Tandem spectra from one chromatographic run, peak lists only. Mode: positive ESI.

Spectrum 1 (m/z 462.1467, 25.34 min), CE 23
Product m/z: 99.8971 105.8975 106.9380 136.9831 307.1253 347.7055 379.6671 413.1874 453.7761
norm. int.: 98 83 100 84 95 100 95 99 88

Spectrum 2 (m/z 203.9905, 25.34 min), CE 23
Product m/z: 85.9621 138.0598 181.0718 203.9906
norm. int.: 13 14 15 100

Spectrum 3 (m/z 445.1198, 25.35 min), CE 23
Product m/z: 50.9917 51.6628 53.3529 54.5309 58.5441 58.8496 59.2178 222.7295 330.2564 359.0286
norm. int.: 35 30 35 34 44 31 33 35 34 100

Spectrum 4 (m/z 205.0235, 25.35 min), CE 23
Product m/z: 82.9956 88.9783 182.0292 205.0233
norm. int.: 9 18 9 100

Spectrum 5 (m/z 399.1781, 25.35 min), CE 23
Product m/z: 69.8578 82.0790 82.5046 120.2824 125.4492 138.7932 210.7742 267.3951 399.1777
norm. int.: 3 3 3 2 3 3 3 3 100

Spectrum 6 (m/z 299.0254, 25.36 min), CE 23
Product m/z: 107.8918 116.0350 208.1659 216.9145
norm. int.: 89 100 88 76

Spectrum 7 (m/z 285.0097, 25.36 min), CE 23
Product m/z: 67.0982 83.0442 177.0388 236.0625
norm. int.: 100 90 91 97

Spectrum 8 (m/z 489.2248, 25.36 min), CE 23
Product m/z: 130.8967 205.7550 420.1116 489.2255
norm. int.: 7 7 10 100

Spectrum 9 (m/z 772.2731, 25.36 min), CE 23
Product m/z: 150.8131 154.9413 221.0854 238.1937 273.1906 332.9023 619.3134 635.2213 645.7751 682.8821 720.4221
norm. int.: 67 62 100 69 65 65 76 71 72 74 66

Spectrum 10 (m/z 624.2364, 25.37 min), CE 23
Product m/z: 84.0701 106.9514 171.9817 181.0827 283.2795 304.1121
norm. int.: 82 86 85 100 85 93

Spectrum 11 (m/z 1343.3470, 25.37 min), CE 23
Product m/z: 202.0656 340.0800 381.9416 452.7333 573.0551 574.4610 851.0482 971.8419
norm. int.: 100 68 70 67 78 75 76 73

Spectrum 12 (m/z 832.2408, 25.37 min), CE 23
Product m/z: 93.9533 132.1749 221.0845 239.0954 267.9002 281.0517 295.1033 299.0626 318.0817 355.0698 415.0371
norm. int.: 7 6 11 16 6 10 13 23 7 100 12

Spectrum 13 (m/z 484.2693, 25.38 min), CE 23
Product m/z: 52.0489 59.0634 61.9404 424.1048 465.5339 484.2742
norm. int.: 56 51 44 49 52 100

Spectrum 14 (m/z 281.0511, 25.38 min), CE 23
Product m/z: 99.9845 126.8388 127.8676 281.0522
norm. int.: 58 83 59 100

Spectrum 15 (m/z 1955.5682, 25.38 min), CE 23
Product m/z: 153.8503 169.7944 179.7229 180.5072 180.5200 219.8123 273.7228 645.8918 887.1236 1371.5121 1531.9001 1664.5504
norm. int.: 77 80 93 73 68 100 87 100 83 88 87 78

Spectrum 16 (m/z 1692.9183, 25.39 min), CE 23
Product m/z: 220.3573 239.3348 254.5156 303.2996 329.3903 533.0974 675.5367 817.0717 1185.7513 1446.6095
norm. int.: 69 64 80 74 74 87 100 72 74 85

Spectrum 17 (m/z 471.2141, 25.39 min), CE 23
Product m/z: 57.1101 69.8974 71.5672 96.2148 209.1993 471.2138
norm. int.: 22 20 23 25 23 100

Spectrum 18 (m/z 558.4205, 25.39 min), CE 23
Product m/z: 125.0506 147.8246 247.9258 263.1364 348.7377 351.8763 363.1065 535.3340
norm. int.: 94 95 87 100 93 91 94 88

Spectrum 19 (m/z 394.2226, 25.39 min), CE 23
Product m/z: 107.8663 152.9223 201.0392 241.9925 243.1878
norm. int.: 100 95 99 87 81

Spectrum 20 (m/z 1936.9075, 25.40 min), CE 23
Product m/z: 228.9348 258.2020 320.2090 427.7761 498.5299 651.3591 786.7456 861.9002 1017.6451 1061.2476
norm. int.: 79 72 83 82 82 80 82 83 100 83

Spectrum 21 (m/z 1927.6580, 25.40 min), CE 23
Product m/z: 164.1134 177.6638 394.8726 436.2889 552.0490 1435.0308 1742.6471 1771.5090
norm. int.: 81 85 86 84 90 97 100 90

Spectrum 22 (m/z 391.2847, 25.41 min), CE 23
Product m/z: 73.0852 113.0795 198.0088 268.9226
norm. int.: 94 96 95 100

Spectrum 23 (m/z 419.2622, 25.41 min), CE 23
Product m/z: 69.9016 77.9390 90.8943 97.9698 161.8468
norm. int.: 88 81 100 81 92

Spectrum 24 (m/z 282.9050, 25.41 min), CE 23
Product m/z: 66.0066 125.1106 168.2026
norm. int.: 100 96 93

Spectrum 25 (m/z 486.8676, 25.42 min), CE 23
Product m/z: 59.7161 67.2079 128.7787 246.1900 289.1713
norm. int.: 96 100 91 98 100

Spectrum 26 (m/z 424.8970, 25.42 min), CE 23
Product m/z: 50.0169 110.0408 290.0380 421.0384
norm. int.: 83 86 88 100

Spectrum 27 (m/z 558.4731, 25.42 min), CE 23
Product m/z: 65.2586 82.6057 108.6529 435.6534 476.1028
norm. int.: 80 78 90 100 77

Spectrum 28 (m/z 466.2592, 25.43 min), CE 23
Product m/z: 54.4408 78.3845 86.6645 165.3044 189.7817 352.4888 391.1248
norm. int.: 90 89 100 98 83 89 90

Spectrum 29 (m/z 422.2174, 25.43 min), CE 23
Product m/z: 63.9786 125.0156 167.9019 206.8314 303.0518 335.3778 344.8233 413.9265
norm. int.: 94 100 91 97 90 86 93 100

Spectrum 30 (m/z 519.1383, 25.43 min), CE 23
Product m/z: 281.0525 299.0621 312.3697 327.3853 423.3681 457.7535 460.0190
norm. int.: 89 100 87 68 96 77 79

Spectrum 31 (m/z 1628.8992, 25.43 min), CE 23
Product m/z: 152.0815 170.5708 202.0887 243.9919 349.5670 518.6594 946.7294 1044.5039
norm. int.: 70 73 100 61 56 63 55 68

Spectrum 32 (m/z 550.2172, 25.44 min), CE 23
Product m/z: 186.0549 249.1233 289.8011 379.0284 398.6784 498.6104
norm. int.: 82 84 93 81 100 94

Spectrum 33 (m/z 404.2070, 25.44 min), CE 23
Product m/z: 92.1243 99.0607 145.8523 258.1147 273.2661 370.2347 404.2057
norm. int.: 95 100 96 100 92 97 96

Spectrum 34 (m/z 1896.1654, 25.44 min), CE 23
Product m/z: 168.8055 170.5266 212.5783 234.9303 269.7200 335.0423 1168.5503 1355.7953
norm. int.: 87 75 77 73 69 69 100 78

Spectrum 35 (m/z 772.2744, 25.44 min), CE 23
Product m/z: 121.0616 214.9166 219.0613 327.8780 425.0113 443.7976 462.7726
norm. int.: 82 100 89 92 98 92 97

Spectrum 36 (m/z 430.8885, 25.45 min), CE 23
Product m/z: 85.9688 137.8628 360.0271 361.0267 375.7370 390.8798
norm. int.: 33 34 58 100 36 34

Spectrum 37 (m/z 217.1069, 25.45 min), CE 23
Product m/z: 74.9356 75.9802 80.8968 107.9459 155.0706 210.2324 217.1067
norm. int.: 23 23 22 26 52 26 100

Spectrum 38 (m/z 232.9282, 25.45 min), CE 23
Product m/z: 63.9154 63.9853 101.8992
norm. int.: 100 93 82

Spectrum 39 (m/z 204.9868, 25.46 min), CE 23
Product m/z: 66.0368 88.9784 93.0243 108.1481 150.8688 159.8280 172.8139 204.9868
norm. int.: 11 14 10 13 10 12 11 100

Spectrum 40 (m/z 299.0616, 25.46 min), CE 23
Product m/z: 72.9589 121.1327 142.8628 299.0609
norm. int.: 80 87 91 100

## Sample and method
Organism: Homo sapiens
Mass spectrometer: Thermo Orbitrap Exploris 240
Sample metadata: strain: HFF-hTERT fibroblasts; treatment: mock infection; time: 24 hours post infection; material: cultured fibroblast cells; sample source: Primary human fibroblast cells (HFF)
Study: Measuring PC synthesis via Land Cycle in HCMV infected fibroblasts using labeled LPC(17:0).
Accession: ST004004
